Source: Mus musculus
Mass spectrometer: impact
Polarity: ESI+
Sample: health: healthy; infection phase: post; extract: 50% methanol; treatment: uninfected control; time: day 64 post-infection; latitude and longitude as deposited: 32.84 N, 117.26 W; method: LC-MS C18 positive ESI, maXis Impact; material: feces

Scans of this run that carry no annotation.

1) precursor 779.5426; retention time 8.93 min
87.048(333)
99.084(406)
108.090(458)
115.079(347)
117.095(999)
157.124(341)
175.134(730)
233.177(414)
375.199(257)
389.252(295)
447.291(378)
563.384(237)
776.146(218)
776.504(271)

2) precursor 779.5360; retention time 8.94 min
87.048(296)
99.083(419)
103.041(303)
108.090(700)
115.079(411)
117.094(842)
157.125(292)
175.135(999)
215.147(292)
233.179(407)
447.294(610)
491.287(330)
505.336(557)
723.449(334)

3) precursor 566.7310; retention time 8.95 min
87.047(418)
115.078(426)
117.092(935)
133.089(460)
157.121(380)
175.136(767)
282.284(380)
310.308(372)
363.196(471)
389.254(949)
421.245(999)
447.289(490)
505.334(517)
563.376(539)

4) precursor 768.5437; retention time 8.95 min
103.043(141)
117.094(194)
175.135(148)
375.197(137)
433.244(193)
491.282(159)
549.325(195)
607.369(144)
665.407(174)
723.452(145)
765.513(239)
766.017(274)
766.516(124)
766.831(999)

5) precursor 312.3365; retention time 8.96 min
88.080(999)
121.031(446)
138.059(272)
172.060(338)
197.049(324)

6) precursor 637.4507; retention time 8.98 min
87.049(77)
108.092(70)
115.078(129)
117.095(313)
133.088(167)
175.136(148)
177.113(70)
233.175(69)
447.291(68)
505.333(75)
634.743(999)
635.074(827)
635.411(636)
635.746(175)

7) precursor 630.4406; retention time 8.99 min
87.047(540)
99.085(517)
115.078(730)
117.094(999)
133.088(762)
175.135(416)
437.234(512)
447.292(576)
495.280(442)
505.327(499)
627.399(469)
628.396(801)
628.660(715)
628.907(450)

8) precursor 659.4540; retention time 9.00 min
99.085(500)
117.094(999)
157.124(381)
175.137(815)
177.112(352)
233.178(390)
313.200(369)
389.248(798)
447.296(650)
505.335(754)
563.372(529)
604.741(451)
621.419(424)
655.392(344)

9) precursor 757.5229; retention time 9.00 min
117.095(845)
157.123(351)
175.136(999)
389.215(445)
389.256(434)
447.290(391)
505.302(447)
505.328(532)
563.374(360)
621.370(350)
698.462(378)
729.007(578)
737.477(652)
737.813(598)

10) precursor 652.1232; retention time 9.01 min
89.062(348)
117.094(999)
133.089(424)
175.137(333)
389.253(619)
447.298(478)
505.331(475)
590.070(338)
590.399(381)
630.417(499)
649.418(963)
649.753(951)
650.083(578)
650.417(613)

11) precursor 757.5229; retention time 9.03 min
99.084(443)
115.079(518)
117.095(983)
157.125(487)
175.137(999)
233.178(498)
313.206(523)
389.253(553)
447.295(616)
505.335(654)
563.380(433)
709.469(469)
728.499(537)
737.479(467)

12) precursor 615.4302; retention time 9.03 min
89.065(455)
99.084(461)
115.079(379)
117.094(999)
133.089(609)
157.127(473)
175.135(829)
233.176(469)
356.073(519)
393.206(510)
447.293(469)
451.251(433)
567.335(366)
613.052(350)

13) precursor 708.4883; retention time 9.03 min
87.049(83)
89.063(118)
115.079(114)
117.094(87)
133.090(113)
144.081(72)
175.134(80)
177.116(72)
233.175(74)
649.105(87)
670.458(164)
670.958(150)
706.467(999)
706.970(840)

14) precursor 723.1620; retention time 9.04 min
99.083(150)
115.079(216)
117.094(176)
133.088(207)
157.125(214)
166.094(125)
175.136(199)
233.178(128)
663.444(272)
663.780(131)
664.111(122)
720.490(203)
721.426(215)
721.490(999)

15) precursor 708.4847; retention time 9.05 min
115.078(152)
117.094(318)
133.089(210)
144.080(114)
175.134(162)
177.114(125)
233.177(161)
648.769(196)
649.106(126)
670.460(255)
670.956(203)
705.462(140)
706.466(999)
706.971(745)

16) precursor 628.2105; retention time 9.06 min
223.066(538)
225.046(269)
285.012(436)
286.015(109)
299.064(554)
300.064(161)
355.072(999)
356.072(395)
357.070(200)
359.030(312)
371.102(229)
429.090(117)
625.073(154)
625.407(133)

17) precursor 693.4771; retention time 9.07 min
89.063(542)
115.079(738)
117.094(999)
133.089(688)
157.126(563)
175.136(981)
177.113(696)
389.253(546)
447.289(398)
505.328(412)
634.095(420)
690.767(396)
691.101(476)
691.453(707)

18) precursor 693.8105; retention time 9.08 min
87.047(595)
99.084(719)
115.077(448)
117.095(872)
133.089(999)
144.079(450)
157.127(395)
166.093(420)
175.136(512)
177.114(528)
233.179(523)
389.253(381)
447.289(531)
634.091(432)

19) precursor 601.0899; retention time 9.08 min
99.083(494)
115.079(576)
117.095(999)
133.091(724)
157.125(597)
175.135(663)
349.185(606)
389.251(952)
407.227(651)
447.295(637)
465.271(714)
505.336(655)
523.311(533)
581.350(616)

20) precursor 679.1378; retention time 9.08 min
87.048(563)
99.084(820)
115.078(443)
117.095(999)
133.088(732)
157.125(789)
175.133(489)
177.113(459)
233.179(453)
389.253(467)
391.229(443)
409.270(595)
676.428(830)
677.450(506)

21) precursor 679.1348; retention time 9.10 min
87.048(597)
89.063(495)
99.084(626)
115.078(473)
117.095(999)
133.087(736)
144.080(394)
157.125(528)
175.135(841)
233.178(415)
389.253(457)
447.289(537)
676.433(526)
677.439(418)

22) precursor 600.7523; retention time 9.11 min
87.046(312)
89.065(407)
117.095(999)
133.088(622)
175.136(327)
233.177(335)
349.185(862)
389.250(653)
407.231(305)
421.235(308)
447.286(679)
465.277(301)
505.335(569)
563.368(295)

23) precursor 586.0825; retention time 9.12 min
87.049(116)
115.079(105)
117.095(107)
175.135(128)
299.141(293)
300.144(87)
301.157(999)
302.159(122)
363.198(120)
421.241(114)
447.293(116)
479.287(93)
505.330(89)
537.328(89)

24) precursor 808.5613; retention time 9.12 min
87.047(319)
99.083(344)
117.093(915)
175.136(999)
233.179(406)
389.250(338)
447.294(368)
505.334(353)
665.415(325)
728.498(359)
756.838(735)
757.169(632)
757.495(483)
786.520(437)

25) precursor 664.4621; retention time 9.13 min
87.048(588)
89.064(413)
99.081(350)
117.094(999)
133.088(672)
175.135(972)
177.116(498)
363.201(365)
389.252(405)
609.435(395)
609.756(373)
611.364(338)
661.418(648)
661.749(428)

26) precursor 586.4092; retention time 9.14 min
108.090(187)
117.094(283)
133.090(248)
175.136(207)
299.142(492)
301.158(999)
389.248(305)
447.296(356)
479.279(210)
505.336(193)
537.325(182)
584.378(339)
584.622(329)
584.876(208)

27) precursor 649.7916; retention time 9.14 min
87.048(638)
99.084(657)
115.077(505)
117.095(999)
133.090(749)
175.135(679)
349.186(351)
389.247(406)
419.269(360)
505.331(413)
595.381(383)
646.737(402)
647.073(651)
647.402(392)

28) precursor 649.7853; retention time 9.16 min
87.047(611)
89.064(680)
99.084(600)
115.078(490)
117.094(818)
133.090(999)
175.134(806)
177.114(560)
233.175(480)
447.292(455)
563.373(430)
646.739(642)
647.082(437)
647.429(517)

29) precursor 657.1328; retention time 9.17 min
89.064(225)
115.079(173)
117.094(362)
133.089(200)
157.127(197)
175.133(245)
389.252(167)
447.287(187)
654.089(952)
654.167(311)
654.422(999)
654.758(742)
655.092(294)
655.429(226)

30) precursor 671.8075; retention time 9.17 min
115.081(339)
117.094(999)
133.089(441)
175.135(516)
389.257(445)
447.294(399)
505.340(375)
563.374(342)
621.417(364)
649.427(539)
649.764(624)
668.761(779)
669.096(794)
669.429(539)

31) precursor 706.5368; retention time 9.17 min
87.047(212)
108.090(194)
115.080(212)
117.094(478)
137.109(148)
157.125(182)
175.135(325)
649.428(328)
649.763(258)
702.789(310)
703.121(895)
703.455(999)
703.787(458)
704.122(185)

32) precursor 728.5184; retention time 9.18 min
99.084(347)
117.095(999)
133.088(485)
157.107(409)
175.136(600)
186.127(322)
331.210(319)
389.251(723)
447.291(668)
448.298(315)
505.336(694)
563.379(589)
621.420(435)
679.464(430)

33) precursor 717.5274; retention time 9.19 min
99.083(280)
117.094(959)
175.136(672)
233.177(344)
331.210(280)
389.252(887)
447.292(999)
448.298(264)
505.334(891)
563.378(755)
621.419(539)
664.105(268)
664.431(259)
679.460(468)

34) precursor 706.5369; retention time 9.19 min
87.047(301)
99.084(258)
108.088(464)
115.078(357)
117.094(604)
157.125(363)
175.135(620)
233.177(277)
649.429(344)
649.762(407)
702.785(299)
703.119(999)
703.458(843)
703.788(458)

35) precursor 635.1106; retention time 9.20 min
87.047(258)
99.085(427)
117.094(714)
133.089(339)
175.136(476)
349.181(288)
389.254(335)
505.330(345)
625.382(352)
631.908(515)
632.161(999)
632.405(707)
632.659(357)
633.143(346)

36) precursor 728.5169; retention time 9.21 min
99.085(622)
115.078(422)
117.095(999)
133.089(490)
157.106(357)
157.125(597)
175.134(665)
233.175(404)
389.252(856)
447.289(755)
505.333(958)
563.375(864)
621.420(761)
679.457(495)

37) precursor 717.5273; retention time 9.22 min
99.085(336)
117.094(692)
157.124(350)
175.136(592)
233.177(298)
331.211(334)
389.252(738)
447.292(999)
505.335(810)
563.373(653)
621.417(589)
679.459(472)
713.807(680)
714.138(591)

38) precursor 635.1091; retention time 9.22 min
99.084(550)
117.094(627)
133.088(629)
175.133(489)
233.177(454)
389.252(675)
393.207(488)
505.333(440)
509.294(489)
631.909(892)
632.155(921)
632.407(999)
632.659(489)
633.147(588)

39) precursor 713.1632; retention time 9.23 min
99.084(436)
115.079(412)
117.094(999)
133.089(547)
157.123(374)
175.136(587)
233.176(521)
331.209(361)
389.252(749)
447.292(841)
505.333(719)
563.378(678)
621.419(337)
679.463(382)

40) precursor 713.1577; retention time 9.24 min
99.084(378)
115.078(588)
117.094(999)
133.090(600)
157.125(373)
175.136(711)
177.116(518)
233.178(442)
389.249(599)
447.290(872)
505.334(883)
563.374(599)
621.415(656)
659.092(385)

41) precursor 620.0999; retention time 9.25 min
117.095(871)
133.090(581)
175.135(931)
233.175(382)
349.184(639)
389.253(714)
447.293(494)
465.271(454)
477.992(465)
505.332(479)
523.310(388)
540.005(999)
558.017(401)
581.349(543)

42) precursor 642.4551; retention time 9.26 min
117.094(478)
175.135(555)
331.210(396)
389.250(619)
393.211(406)
447.294(567)
505.331(384)
620.071(387)
620.412(503)
620.750(401)
621.417(353)
639.411(999)
639.752(836)
640.086(552)

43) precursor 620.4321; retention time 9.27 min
87.048(507)
115.078(573)
117.094(999)
157.125(465)
175.136(674)
177.116(391)
313.201(577)
389.252(622)
407.224(361)
447.291(750)
505.333(461)
540.002(983)
558.010(385)
563.379(407)

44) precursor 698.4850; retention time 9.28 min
87.048(336)
89.064(393)
99.085(451)
115.078(393)
117.094(999)
133.090(739)
157.124(470)
175.135(503)
177.115(441)
233.178(285)
389.249(335)
447.294(386)
683.449(365)
695.447(615)

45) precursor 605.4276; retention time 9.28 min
89.064(397)
117.095(999)
133.092(460)
175.136(532)
177.115(451)
233.178(416)
313.202(396)
389.250(698)
447.294(866)
479.288(546)
505.340(384)
537.326(709)
595.365(487)
603.407(567)

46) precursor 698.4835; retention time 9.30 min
87.048(452)
89.065(659)
99.083(785)
115.080(860)
117.095(958)
133.090(999)
157.126(421)
175.135(774)
177.116(430)
447.294(441)
644.425(508)
695.970(513)
696.113(421)
696.460(621)

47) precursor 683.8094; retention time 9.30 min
89.064(509)
99.084(607)
108.090(298)
115.078(413)
117.095(999)
133.089(583)
157.126(457)
175.133(581)
177.115(381)
233.178(300)
447.288(282)
680.768(407)
681.095(429)
681.443(504)

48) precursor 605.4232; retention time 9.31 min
99.084(346)
115.078(496)
117.094(917)
133.088(534)
175.135(999)
177.115(403)
305.159(372)
313.201(343)
389.253(720)
421.240(567)
447.297(602)
479.282(506)
505.333(596)
603.407(403)

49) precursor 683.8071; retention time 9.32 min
87.048(279)
89.064(463)
99.083(332)
115.078(422)
117.093(999)
133.089(595)
157.125(825)
175.136(495)
177.116(331)
389.246(319)
447.293(458)
505.324(273)
628.763(324)
681.101(272)

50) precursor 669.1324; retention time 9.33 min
87.048(551)
89.064(399)
99.085(349)
117.094(999)
133.089(694)
157.125(554)
175.135(586)
233.177(523)
305.159(359)
449.271(330)
463.292(341)
666.088(873)
666.429(854)
666.756(379)

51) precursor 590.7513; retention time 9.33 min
108.088(587)
115.078(612)
117.096(701)
175.136(623)
377.217(517)
389.250(999)
435.261(659)
447.291(712)
493.296(603)
505.334(635)
551.338(552)
587.881(607)
588.132(883)
588.386(756)

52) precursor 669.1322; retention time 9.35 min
87.048(373)
89.064(536)
99.084(410)
115.078(436)
117.095(999)
133.090(464)
157.124(440)
175.136(443)
177.114(344)
389.245(363)
437.236(425)
447.292(496)
505.334(390)
621.425(359)

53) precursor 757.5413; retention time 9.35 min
87.048(434)
117.094(999)
133.091(460)
157.124(451)
175.136(887)
233.175(491)
389.250(701)
447.294(731)
505.335(804)
563.377(708)
621.421(551)
698.128(759)
698.464(886)
698.799(511)

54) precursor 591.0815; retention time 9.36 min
89.063(485)
117.094(831)
133.089(494)
157.126(487)
175.135(554)
233.180(421)
331.208(374)
389.257(999)
435.258(372)
447.291(597)
468.300(504)
505.337(374)
588.129(731)
588.382(434)

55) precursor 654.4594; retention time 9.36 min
87.048(658)
99.084(350)
115.078(606)
117.094(999)
133.089(514)
175.135(848)
177.113(332)
389.251(332)
391.233(353)
447.287(582)
505.327(380)
563.375(421)
651.421(523)
651.745(729)

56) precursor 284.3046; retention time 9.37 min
69.076(221)
70.070(279)
83.090(405)
84.085(999)
97.106(157)
98.102(171)
266.288(934)

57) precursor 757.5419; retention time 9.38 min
99.084(361)
117.095(999)
157.107(485)
157.125(326)
175.136(848)
186.128(450)
389.253(708)
447.295(897)
505.334(805)
563.374(593)
621.418(615)
679.460(492)
698.463(525)
737.505(459)

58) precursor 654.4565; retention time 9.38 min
87.049(503)
89.063(444)
99.085(595)
115.079(423)
117.093(999)
133.089(617)
157.126(611)
175.135(731)
177.119(408)
389.250(466)
393.213(347)
447.284(609)
505.337(730)
625.378(414)

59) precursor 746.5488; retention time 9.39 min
115.079(311)
117.094(888)
157.109(320)
175.136(721)
233.178(398)
313.201(310)
389.252(826)
447.296(829)
505.336(999)
563.377(700)
621.418(701)
679.462(598)
737.503(365)
744.846(604)

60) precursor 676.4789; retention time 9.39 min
117.095(968)
133.088(531)
175.135(449)
389.252(715)
447.291(698)
491.304(535)
505.334(474)
654.105(999)
654.437(654)
654.775(599)
673.436(782)
673.767(755)
674.104(763)
674.447(498)
